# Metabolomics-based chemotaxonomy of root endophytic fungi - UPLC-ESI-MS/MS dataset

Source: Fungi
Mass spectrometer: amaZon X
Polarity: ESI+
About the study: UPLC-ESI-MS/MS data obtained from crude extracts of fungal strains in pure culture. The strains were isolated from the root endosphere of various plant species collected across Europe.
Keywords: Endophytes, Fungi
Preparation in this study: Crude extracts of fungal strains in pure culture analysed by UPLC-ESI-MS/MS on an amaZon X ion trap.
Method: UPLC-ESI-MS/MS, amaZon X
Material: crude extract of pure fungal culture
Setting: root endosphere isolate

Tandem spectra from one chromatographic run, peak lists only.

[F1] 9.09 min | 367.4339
359.084 107
350.207 234
349.208 999
348.171 304
347.147 119
339.218 91
331.217 309
321.171 106
307.200 249
293.213 233
279.084 119
267.097 119
239.115 105
227.162 123
225.074 106
217.094 95
215.133 283
159.095 90

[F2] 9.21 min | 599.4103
582.319 346
581.245 339
580.251 400
560.272 200
556.239 217
555.205 999
538.193 422
537.131 208
513.173 200
501.305 174
498.984 184
493.175 183
467.175 311
451.174 185
449.192 208
366.209 332
365.071 196
287.171 192

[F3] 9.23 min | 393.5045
388.087 147
376.928 144
376.328 136
375.180 999
365.146 503
356.204 200
349.215 153
336.300 200
334.138 174
333.059 160
319.145 323
281.108 234
269.109 207
268.125 226
251.051 136
250.085 157
229.102 130
193.053 192

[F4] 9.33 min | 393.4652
377.299 124
376.208 260
375.202 999
374.239 142
373.055 133
370.053 182
360.372 122
360.084 152
333.772 154
333.172 151
319.178 135
294.084 208
293.129 250
281.017 194
269.225 177
268.123 344
212.990 160
182.047 234

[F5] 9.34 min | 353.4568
336.226 77
335.215 334
334.206 43
263.237 98
262.208 166
261.166 999
245.157 49
244.158 118
243.165 492
233.141 39
187.087 111
177.191 60
173.072 83
163.147 110
161.147 50
147.122 42
145.076 51
135.101 102

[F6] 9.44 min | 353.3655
336.080 104
335.227 722
334.180 247
278.199 135
277.143 260
261.158 999
260.224 101
243.186 538
241.015 110
240.082 99
231.159 83
225.204 94
217.068 82
179.126 264
173.151 118
163.067 139
147.151 82
145.136 103

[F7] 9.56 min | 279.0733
261.181 999
243.163 733
209.122 197
179.136 159
177.102 186
173.108 226
165.091 203
163.129 145
161.118 187
159.102 176
151.069 272
149.099 183
147.089 143
137.109 174
135.132 146
123.108 237
121.104 145
109.140 371

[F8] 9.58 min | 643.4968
626.375 209
625.272 691
624.315 999
599.183 374
537.232 175
486.165 269
436.177 432
435.148 517
407.151 210
373.088 520
350.152 471
349.066 487
348.120 669
346.132 388
343.093 196
335.151 227
329.081 203
258.214 257

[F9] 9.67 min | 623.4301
621.301 32
614.366 36
570.142 119
569.204 514
552.169 104
551.159 630
496.286 79
495.232 366
478.269 51
477.209 380
442.222 33
441.123 75
424.202 139
423.172 999
405.111 45
370.146 55
369.126 428
351.093 88

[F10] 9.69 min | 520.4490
504.266 30
503.291 199
502.293 781
185.048 55
184.021 999

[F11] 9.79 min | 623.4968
607.285 312
606.928 164
606.304 504
605.286 641
604.269 163
581.182 184
570.176 181
569.232 658
552.128 173
551.166 646
496.275 331
495.220 702
477.221 797
441.157 247
424.126 300
423.154 999
409.211 161
369.038 243

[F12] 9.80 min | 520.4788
504.293 56
503.523 25
503.258 282
502.312 999
365.144 24
315.102 20
185.032 31
184.052 329
